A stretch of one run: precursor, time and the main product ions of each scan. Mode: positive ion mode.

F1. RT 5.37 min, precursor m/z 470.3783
136.0612=100  360.1930=42
97.0276=38  263.1404=31
155.0686=25  128.1043=24
100.1116=24  149.0709=19
129.1005=18  183.1494=18
211.1443=18  386.0223=17
259.1045=16  357.2980=15
212.1530=14  120.0807=14
134.0267=13  404.0291=13
217.1330=13  281.1499=12
379.2479=12  126.0576=12
136.9304=12  142.0855=11
302.0988=11  159.0915=11
130.0496=11  144.0653=11

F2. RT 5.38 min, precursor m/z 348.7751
100.1108=100  128.1061=36
343.2815=32  114.0905=29
142.0857=25  156.1013=24
227.1755=19  199.1802=17
348.7783=17  340.2610=14
230.1974=9  185.1646=7
101.1139=7  344.2844=7
213.1660=5  241.1910=4
131.1281=4  326.2537=3
129.1097=3  228.1787=3
213.1946=2  341.2643=2
200.1842=2

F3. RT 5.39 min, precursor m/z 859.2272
348.0702=100  136.0611=71
349.0731=12  540.0349=8
859.2285=5  410.0268=5
137.0633=4  350.0754=2
647.2258=2

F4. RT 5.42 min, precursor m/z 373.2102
133.0850=100  144.0763=73
166.0901=46  177.1123=37
121.0641=26  102.0659=26
120.0798=16  188.1039=15
221.1388=14  142.0856=13
100.1114=10  199.1247=10
114.0901=9  210.1167=9
373.2087=9  219.1487=9
124.0797=8  213.1583=8
134.0282=8  118.0682=6
222.1408=6  232.1309=6
227.1740=6  155.0980=6
146.0936=5  217.1372=5
247.1432=5  131.0487=4

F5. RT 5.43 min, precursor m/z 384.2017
384.2050=100  348.7784=28
142.0854=16  326.2442=16
213.1610=15  185.1651=13
114.0910=12  357.2962=12
349.2798=12  100.1109=10
147.0793=8  133.0851=8
144.0764=7  340.2607=6
227.1763=6  343.2799=5
381.1979=5  166.0906=4
329.2647=4  327.2459=4
156.1019=3  199.1812=3
128.1051=3  230.1994=3
381.6978=3  177.1116=3
136.9741=2  214.1621=2

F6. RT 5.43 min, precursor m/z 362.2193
100.1108=100  133.0854=39
128.1063=34  114.0906=28
102.0666=23  156.1020=22
142.0859=21  124.0798=18
227.1750=17  340.2600=16
118.0674=14  354.2751=11
199.1797=11  177.1124=10
155.0989=8  357.2962=8
262.1700=7  213.1601=7
185.1651=6  101.1144=6
245.1413=6  146.0916=6
358.3010=5  119.0699=4
241.1895=4  217.1367=3
221.1376=3  220.1474=3

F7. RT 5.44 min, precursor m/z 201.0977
128.0618=100  157.0641=96
95.0597=72  129.0690=70
123.0536=68  155.0608=57
154.0728=41  115.0527=39
103.0523=34  100.0755=32
98.0586=29  153.0691=27
96.0638=19  124.1099=19
124.0393=18  197.1290=17
116.9751=14  117.0579=14
141.0713=14  107.0471=13
189.0700=13  118.0889=12
155.0801=12  182.0969=12
145.0994=11  150.0895=11
190.0795=11  127.0558=11

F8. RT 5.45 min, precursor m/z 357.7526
118.0675=100  142.0857=37
114.0909=24  100.1115=22
217.1380=19  357.7556=18
220.0883=18  102.0661=17
133.0865=17  245.1318=16
213.1605=13  124.0795=11
128.1070=11  104.0512=10
177.1111=10  199.1790=9
244.2139=9  157.0655=9
227.1852=9  326.2446=8
205.0982=8  170.0584=7
343.2802=7  156.1040=7
235.1126=6  239.0289=6
339.1810=6  232.1320=6

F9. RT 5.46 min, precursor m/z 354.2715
100.1109=100  118.0679=94
114.0905=84  142.0857=50
128.1065=25  157.0644=22
101.1141=16  173.0408=16
340.2701=13  220.0863=13
107.0586=12  116.0178=11
213.1602=11  203.0863=11
217.1342=11  115.0931=11
129.1087=11  227.1854=10
200.1043=10  126.1017=9
134.0253=9  112.0864=9
199.1809=9  131.1303=9
215.1084=9  111.0411=9
182.0774=8  130.0629=8

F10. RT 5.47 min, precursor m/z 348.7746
100.1108=100  114.0904=32
142.0856=28  128.1062=27
343.2813=21  156.1016=20
348.7785=18  213.1602=14
185.1648=14  340.2604=13
227.1766=13  199.1805=10
326.2449=10  244.2130=7
101.1141=7  344.2843=4
230.1970=4  131.1285=3
241.1907=3  143.0888=3
129.1093=3  341.2638=2
213.1956=2  157.1049=2
214.1645=2

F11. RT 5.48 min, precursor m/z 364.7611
100.1109=100  128.1061=35
114.0903=24  118.0680=24
156.1014=20  227.1753=18
142.0852=15  364.7642=15
199.1798=13  357.2981=13
185.1634=10  101.1144=10
134.0255=8  354.2751=8
340.2609=7  262.1705=6
213.1615=5  132.0829=4
231.1529=4  343.2804=4
131.1284=3  102.0664=3
245.1445=3  174.0626=2
115.0925=2  173.0428=2
133.0859=2  210.1502=2

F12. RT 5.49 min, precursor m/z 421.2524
421.2567=100  328.2157=18
419.2251=10  152.0556=7
328.7183=6  149.0224=6
188.0705=6  159.0920=3
133.0852=3  330.2130=3
298.6910=2  391.7314=2
205.0982=2  412.2525=2
412.7436=2  272.1752=2
299.1934=1  392.2336=1
400.2444=1  112.0866=1
128.0708=1  206.0985=1
215.1072=1  340.2339=1
154.0973=1  319.2106=1
110.0710=1  114.0899=1

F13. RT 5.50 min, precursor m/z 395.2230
133.0852=100  144.0760=72
166.0904=47  177.1117=40
188.1023=25  392.2523=19
392.7539=17  221.1384=14
155.0977=12  102.0668=10
299.2144=10  124.0802=10
393.2551=9  210.1158=9
134.0884=7  199.1241=6
122.0628=6  326.2424=5
265.1654=5  278.0834=5
232.1287=5  131.0691=4
142.0854=4  114.0904=4
299.7153=4  178.1164=4
175.0961=4  157.0651=3

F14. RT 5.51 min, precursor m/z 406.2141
406.2177=100  144.0763=4
403.2099=4  133.0853=4
166.0910=3  403.7095=2
277.1185=2  188.1040=2
404.2023=2  137.0450=2
167.0816=1  210.1176=1
259.1079=1  177.1111=1
149.0705=1  254.1423=1
404.7060=1  120.0811=1
395.2286=1  122.0634=1
111.0439=1  227.1287=1
221.1364=1  232.1296=1
129.0556=1  233.1280=1
134.0441=1  157.0648=1

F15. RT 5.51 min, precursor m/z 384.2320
134.0264=100  133.0854=39
177.1121=23  102.0665=15
155.0985=14  348.7788=13
124.0797=12  147.0797=12
326.2438=10  165.9994=9
199.1257=8  146.0928=7
173.0417=7  213.1606=6
349.2805=6  221.1389=6
135.0288=4  100.1110=4
357.2976=3  111.0723=3
233.0629=3  185.1649=3
377.1643=3  136.0229=3
119.0845=3  142.0869=3
384.2356=2  368.0987=2

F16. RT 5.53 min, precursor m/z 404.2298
133.0851=100  400.7484=79
144.0758=60  147.0794=55
134.0268=39  137.0460=38
177.1120=37  166.0906=37
307.7085=35  190.0532=29
401.2487=26  157.0658=25
188.1032=23  385.2455=23
119.0844=21  401.7507=19
401.1677=19  324.9493=18
379.2473=18  299.1952=17
392.2386=17  247.0703=17
400.1971=17  385.7476=16
232.1288=15  402.1693=15
364.7625=14  102.0657=14

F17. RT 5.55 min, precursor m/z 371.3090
134.0258=100  173.0422=64
114.0903=54  142.0860=31
129.0683=17  157.0649=16
185.1628=15  326.2421=15
128.1062=14  199.0095=13
213.1590=10  137.0941=9
107.0478=8  174.0458=8
118.0667=8  188.1752=8
112.0845=7  117.0691=6
150.0656=6  255.1698=6
170.0612=6  196.1347=6
222.1412=6  213.1319=6
136.0199=5  148.9711=5
128.0626=5  301.2597=5

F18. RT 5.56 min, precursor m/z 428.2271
428.2307=100  133.0849=10
144.0768=5  425.2210=5
426.2158=4  166.0906=4
188.1038=3  177.1129=3
426.7163=2  425.7259=2
122.0639=2  215.1061=2
111.0429=1  210.1161=1
99.0432=1  131.0700=1
219.1238=1  232.1304=1
136.0612=1  417.2396=1
121.0489=1  103.0368=1
404.2533=1  157.0651=1
135.1016=1  155.0697=1
221.1369=1  155.0977=1

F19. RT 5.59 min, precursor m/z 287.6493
128.1062=100  120.0837=98
141.0894=86  150.0939=32
201.0549=26  132.1009=23
173.0593=21  159.0439=21
215.1072=18  281.1707=18
222.1245=14  156.1014=11
126.0829=9  129.1099=8
264.1465=7  202.0578=6
211.1436=6  170.1393=5
258.1102=5  154.0590=4
111.0908=4  197.0955=4
285.1812=4  131.0501=3
243.0642=3  129.0666=3
140.0811=3  285.0759=3

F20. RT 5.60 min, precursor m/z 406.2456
133.0853=100  102.0664=45
177.1123=34  124.0797=32
155.0985=26  146.0927=15
199.1257=9  277.1191=8
111.0718=7  134.0891=6
167.0822=5  137.0455=5
131.0703=5  227.1271=4
393.1986=4  221.1396=4
117.0899=4  149.0704=4
157.0645=4  259.1072=3
135.1012=3  245.1385=3
233.1273=3  168.1071=3
111.0427=3  283.1654=3
385.2459=3  141.0891=2

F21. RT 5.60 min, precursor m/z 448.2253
133.0854=100  122.0644=35
448.2285=33  177.1122=30
111.0429=24  99.0431=23
166.0914=19  155.0706=15
144.0781=15  131.0696=13
241.1361=12  219.1219=12
175.0976=11  129.0542=11
100.0505=11  113.0583=10
297.0757=10  285.1623=9
155.0985=9  263.1492=8
188.1041=8  134.0900=8
302.1511=8  199.0953=7
124.0795=6  221.1388=6
197.1109=6  307.1740=5

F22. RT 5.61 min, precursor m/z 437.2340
157.0647=100  433.1967=99
166.0721=97  435.2192=85
434.1979=72  166.0542=41
133.0853=27  435.7203=27
177.1123=25  158.0687=21
120.0798=20  129.0998=19
144.0780=18  437.2287=17
182.0560=17  435.1322=15
279.1705=15  435.2622=15
401.1631=14  181.0505=14
184.0404=14  404.2580=14
226.0847=13  197.1299=13
136.0611=12  115.0383=12
414.2511=12  188.1026=12

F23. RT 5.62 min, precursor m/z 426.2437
424.2072=100  250.1442=77
232.1328=56  215.1068=44
407.1821=44  133.0844=28
414.2418=26  372.1459=19
233.1168=18  379.2459=17
413.7371=16  274.0708=16
251.1469=15  166.0895=15
177.1119=13  390.1549=13
336.2149=11  144.0767=11
406.1947=11  188.1032=11
379.7475=10  102.0659=10
330.1343=9  324.1653=9
175.0721=9  408.1835=9
216.1099=9  371.1594=9

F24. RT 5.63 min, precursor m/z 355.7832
100.1108=100  128.1062=29
156.1015=22  114.0907=14
199.1805=12  354.2753=10
227.1763=10  142.0854=10
355.7864=9  101.1139=6
343.2821=5  241.1911=5
340.2632=4  230.1976=4
244.2136=3  213.1967=3
131.1283=2  213.1709=2

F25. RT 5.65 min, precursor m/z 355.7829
100.1108=100  128.1062=29
156.1014=22  114.0905=18
355.7865=15  227.1766=15
142.0857=15  199.1802=13
354.2764=11  340.2610=8
101.1143=7  244.2134=6
241.1912=5  343.2819=4
213.1960=3  129.1089=3
131.1288=2  230.1978=2
185.1647=2  341.2644=2

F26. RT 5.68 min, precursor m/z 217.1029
111.0431=100  155.0699=88
101.0584=33  173.0829=32
113.0586=25  192.0915=20
127.0757=19  191.0850=16
135.0439=14  99.0438=13
193.0971=9  100.9898=8
112.0479=7  198.0538=7
145.0155=7  190.0790=6
103.0516=6  156.0728=6
124.0419=5  105.0318=5
202.0783=5  189.0676=5
102.0635=4  204.0938=4
163.0284=4  173.0609=4
176.0170=4  209.0952=4

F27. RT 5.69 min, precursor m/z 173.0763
111.0424=100  128.0622=83
101.0577=68  129.0677=67
155.0702=53  134.0356=52
115.0530=49  117.0693=32
127.0739=30  113.0588=29
162.0319=21  130.0068=19
107.0004=16  112.0512=15
127.0525=15  124.0928=14
130.0690=14  160.0245=14
135.0372=13  159.0896=12
133.0660=11  144.0428=10
169.0766=10  98.9843=10
103.0524=10  125.9617=10
134.0966=10  105.0312=10

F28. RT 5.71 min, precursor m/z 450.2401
450.2436=100  133.0850=41
302.1494=20  102.0661=15
177.1123=15  124.0800=11
155.0984=7  245.1296=6
146.0940=6  157.0648=5
217.1337=5  144.0770=4
120.0788=4  303.1531=4
447.1732=4  205.0971=4
447.2355=4  439.2554=4
448.2276=3  188.1040=3
166.0901=3  199.1243=3
104.0520=3  183.0797=2
221.1404=2  448.7306=2
210.1161=2  131.0698=2

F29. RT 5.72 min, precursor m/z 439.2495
133.0852=100  177.1125=87
166.0892=78  144.0763=73
166.0720=71  351.1549=71
221.1392=47  350.2280=46
215.1065=38  188.1021=35
124.0791=34  210.1146=33
254.1427=30  166.0530=29
233.1174=27  155.0947=26
250.1467=26  379.2422=25
199.1234=24  125.0698=24
157.0647=23  102.0676=22
374.2115=18  134.0254=17
437.2276=17  326.2444=17
436.2096=16  355.7862=14

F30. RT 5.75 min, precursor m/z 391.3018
142.0858=100  326.2440=79
114.0902=69  213.1595=60
185.1645=46  343.2820=31
391.3058=24  327.2472=17
227.1767=13  285.2285=11
230.1968=11  157.0646=11
340.2589=9  121.0507=9
255.1706=9  100.1104=9
214.1640=9  115.0941=8
378.7293=8  355.7866=7
285.7307=7  143.0891=7
186.1685=6  285.6908=6
149.0228=5  379.2339=5
199.1802=5  100.0746=5

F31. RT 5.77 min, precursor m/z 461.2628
133.0844=100  144.0762=84
166.0894=79  177.1113=65
188.1032=52  210.1164=40
221.1388=27  232.1295=27
102.0668=16  124.0802=15
155.0979=14  437.2434=11
379.2501=11  199.1270=10
121.0274=10  126.0900=8
459.7476=8  97.0278=8
442.7671=8  450.2756=8
461.2630=8  211.1201=8
326.2425=8  254.1412=7
104.0420=7  178.1145=7
261.1287=7  371.7591=7

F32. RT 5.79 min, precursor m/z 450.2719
447.1739=100  133.0848=63
177.1120=58  155.0983=40
448.1777=34  102.0665=33
221.1394=22  124.0790=19
425.1951=18  146.0945=17
199.1253=15  302.1499=13
250.1436=12  429.1662=12
450.2737=12  243.1519=9
348.0706=9  426.1946=9
155.0697=8  297.1297=8
232.1279=7  448.2479=7
168.1085=7  215.1059=7
134.0247=6  164.0702=6
157.0658=6  330.1273=6

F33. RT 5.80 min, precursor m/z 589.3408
133.0851=100  177.1135=33
548.3204=27  585.3677=26
157.0640=24  155.0692=23
530.3045=22  211.1448=21
589.3454=17  195.1230=17
454.2715=14  243.1233=13
586.3608=13  568.2238=13
283.1750=13  425.1865=12
567.2166=12  131.0699=12
478.0979=10  327.1348=10
558.2708=10  111.0439=9
371.2296=9  472.2861=9
170.0831=9  221.1358=9
170.1416=9  215.1144=9

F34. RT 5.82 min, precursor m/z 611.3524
133.0854=100  177.1123=37
283.1750=16  611.3524=16
239.1491=12  131.0684=11
331.1744=11  327.2004=10
287.1497=10  371.2272=10
199.0961=9  195.1229=9
134.0893=8  155.0695=7
243.1218=7  175.0976=7
113.0584=7  375.2014=6
221.1388=6  219.1219=6
95.0475=6  157.0844=5
419.2306=5  459.2800=4
178.1162=4  99.0429=4
111.0422=4  425.1931=4

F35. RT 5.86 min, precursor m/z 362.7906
100.1108=100  128.1062=39
156.1015=29  362.7945=14
354.2776=12  199.1807=11
241.1908=8  227.1777=8
244.2131=6  213.1957=6
101.1142=5  357.2977=5
114.0905=5  131.1286=3
129.1100=3  157.1047=3
355.2802=3  142.0862=2

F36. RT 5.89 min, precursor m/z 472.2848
157.0647=100  260.0741=40
158.0680=31  133.0853=26
261.0767=18  177.1119=18
469.2146=11  102.0662=11
129.0692=11  134.0264=10
226.0860=9  124.0800=7
155.0983=7  335.1060=7
262.0733=6  221.1376=6
456.2491=5  227.0899=5
470.2227=5  437.2370=4
195.0964=4  159.0729=4
166.0928=4  159.0924=4
99.0420=4  232.1298=3
250.1468=3  393.2106=3

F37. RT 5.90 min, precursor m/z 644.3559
133.0856=100  644.3583=45
640.3421=30  393.2118=29
177.1125=28  481.2620=25
437.2336=21  525.2890=19
261.1305=19  407.1823=19
243.1217=18  312.1544=17
425.1947=17  435.2953=15
111.0433=15  334.1374=14
217.1066=13  335.1383=13
305.1571=12  331.1751=12
349.1855=12  287.1508=12
569.3129=11  415.2217=10
265.1644=10  155.0690=10
641.3507=10  435.7955=9

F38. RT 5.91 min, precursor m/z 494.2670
133.0853=100  177.1119=46
124.0795=27  199.1247=26
155.0984=26  102.0661=22
221.1382=17  146.0935=9
243.1517=8  494.2701=8
134.0891=6  265.1635=5
111.0721=4  173.0410=3
492.2509=3  117.0905=3
168.1081=3  131.0703=3
211.1433=3  250.0894=3
219.1210=2  178.1164=2
309.1911=2

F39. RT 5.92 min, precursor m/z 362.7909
100.1108=100  128.1066=19
156.1015=15  354.2761=9
362.7939=9  101.1143=8
227.1764=6  199.1805=5
357.2967=5  241.1910=5
114.0909=4  142.0858=4
244.2128=3  213.1958=3

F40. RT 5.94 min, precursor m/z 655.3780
133.0852=100  177.1126=36
155.0697=10  134.0885=9
243.1226=9  239.1488=8
283.1747=8  327.2016=7
221.1384=7  131.0703=7
175.0970=6  195.1225=6
371.2253=5  287.1489=5
415.2544=5  331.1751=5
111.0428=5  199.0962=5
459.2805=4  113.0586=4
375.2017=4  95.0471=4
419.2273=4  137.0600=3
425.1923=3  178.1165=3
219.1221=3  309.1900=3

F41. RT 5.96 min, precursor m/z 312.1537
102.0538=100  98.9827=80
136.9743=17  120.0807=13
103.0570=8  146.0573=7
130.0486=6  156.0844=6
107.0469=5  131.0482=5
196.0893=5  162.0522=4
173.0636=4  229.0848=4
149.1064=4  142.9901=4
122.0592=4  129.0674=4
191.1213=4  172.0532=4
115.0543=3  143.0865=3
167.9928=3  114.0537=3
173.0426=3  188.0549=3
204.0902=3  216.0119=3

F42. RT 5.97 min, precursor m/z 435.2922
326.2445=100  171.1120=93
435.2968=82  136.0605=67
185.1657=65  143.1183=63
133.0860=61  279.1711=59
348.0720=47  213.1592=43
177.1133=39  126.0543=39
134.0273=38  157.0651=38
149.0221=37  166.0869=32
258.1418=32  270.1828=30
144.0651=28  275.1701=27
433.0855=27  144.1210=26
242.1498=26  355.2679=23
142.0855=22  433.1624=21
266.0790=20  175.0965=19

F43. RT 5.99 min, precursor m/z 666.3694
133.0858=100  177.1116=42
157.0649=41  666.3745=41
481.2573=21  175.0954=17
221.1377=17  278.0822=16
210.1136=16  393.2105=16
261.1342=15  345.2478=15
575.3026=14  662.8438=14
144.0807=14  283.1737=14
158.0680=12  569.3134=12
265.1342=12  305.1572=12
407.2376=12  664.2286=12
411.1059=12  525.6165=12
613.3420=12  232.1325=11
287.1443=11  425.1966=11

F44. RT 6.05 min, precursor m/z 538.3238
536.2640=100  133.0852=99
177.1121=63  227.1277=60
525.1899=44  374.1597=37
390.1548=36  245.1388=28
521.2488=25  392.1705=25
124.0772=24  277.1181=23
155.0980=23  215.1072=19
102.0665=16  134.0265=16
518.2524=16  221.1390=16
393.2021=14  199.1255=14
250.1432=13  356.1496=12
233.1173=11  424.1408=11
129.0527=10  170.0812=10
411.2125=10  146.0928=9

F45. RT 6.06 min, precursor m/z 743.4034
743.4028=100  133.0851=64
177.1120=25  221.1378=5
131.0698=5  134.0885=5
732.4122=4  283.1752=4
175.0962=4  327.2019=4
155.0701=4  740.9169=4
741.4254=4  239.1494=4
113.0587=3  331.1744=3
287.1493=3  740.3929=3
199.0961=3  371.2275=3
95.0484=3  111.0428=3
243.1229=3  375.2001=3
265.1650=3  419.2273=3
732.9114=3  137.0590=2

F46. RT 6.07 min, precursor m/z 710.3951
425.1935=100  133.0855=97
318.1738=76  177.1128=67
429.1439=32  710.3972=31
481.2631=24  706.3841=23
393.2115=23  261.1303=22
166.0874=21  525.2886=20
430.1478=19  586.2088=18
155.0699=17  437.2357=17
272.1660=16  232.1305=16
225.1119=14  426.1965=14
569.3199=13  250.1441=13
390.1564=12  131.0703=12
706.8903=12  305.1561=11
526.2869=11  217.1043=10

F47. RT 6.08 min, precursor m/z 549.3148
547.2927=100  547.6266=70
133.0853=28  545.6223=18
177.1120=12  188.1034=9
144.0762=9  166.0897=8
545.2855=8  546.2880=6
269.1186=6  545.2000=5
393.2111=4  545.9494=4
305.1568=3  221.1372=3
232.1297=3  546.2042=3
155.0969=3  437.2347=3
481.2604=3  525.2880=3
265.1610=3  392.1657=3
546.6236=3  539.9634=3
99.0431=2  103.0363=2

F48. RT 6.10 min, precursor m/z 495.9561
133.0852=100  177.1123=38
495.9587=19  283.1753=11
492.3390=10  221.1384=9
327.2014=8  371.2279=8
195.1228=8  491.8372=8
239.1487=7  175.0968=7
415.2536=7  155.0701=7
131.0693=6  459.2791=6
113.0583=6  155.0986=6
134.0882=5  151.0964=5
111.0426=4  178.1160=4
185.1279=4  243.1238=4
102.0665=4  199.1245=4
265.1664=4  95.0485=4

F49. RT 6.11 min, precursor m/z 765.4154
765.4156=100  133.0853=56
177.1123=24  221.1385=7
762.9359=6  763.4407=5
131.0697=5  113.0589=5
283.1751=5  754.4243=5
175.0965=5  265.1655=4
155.0699=4  239.1497=4
95.0481=4  287.1489=4
419.2264=3  327.2013=3
331.1757=3  134.0888=3
195.1236=3  404.2520=3
375.2003=2  199.0963=2
762.4091=2  99.0427=2
415.2530=2  243.1232=2

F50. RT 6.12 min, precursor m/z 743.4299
133.0852=100  177.1123=42
131.0695=11  221.1389=10
283.1754=8  175.0959=8
327.2001=8  134.0891=7
239.1494=7  287.1503=5
331.1757=5  265.1641=5
178.1147=5  375.2007=5
419.2250=5  371.2300=5
155.0696=5  491.8378=5
113.0585=4  243.1224=4
137.0589=4  415.2528=4
507.2809=3  335.7458=3
199.0953=3  740.9199=3
195.1229=3  492.3389=3

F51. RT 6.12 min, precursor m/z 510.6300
133.0852=100  493.2180=49
365.1707=41  177.1121=41
383.1809=18  217.1073=16
494.2207=13  173.0811=12
281.1135=12  259.1076=12
255.1344=10  239.1491=10
497.2126=9  221.1385=9
277.1180=9  155.0696=8
283.1747=8  366.1745=8
327.2018=8  415.2533=7
195.1229=7  131.0696=7
175.0965=7  113.0583=6
371.2277=6  134.0884=6
387.1765=6  111.0423=5

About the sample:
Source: Photorhabdus or Xenorhabdus
MS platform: impact
Preparation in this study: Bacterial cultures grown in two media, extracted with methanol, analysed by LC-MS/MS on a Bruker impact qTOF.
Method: Bruker impact qTOF LC-MS/MS
Extract: methanol
Material: bacterial culture extract
Title: PhotoXeno Thai screen
Accession: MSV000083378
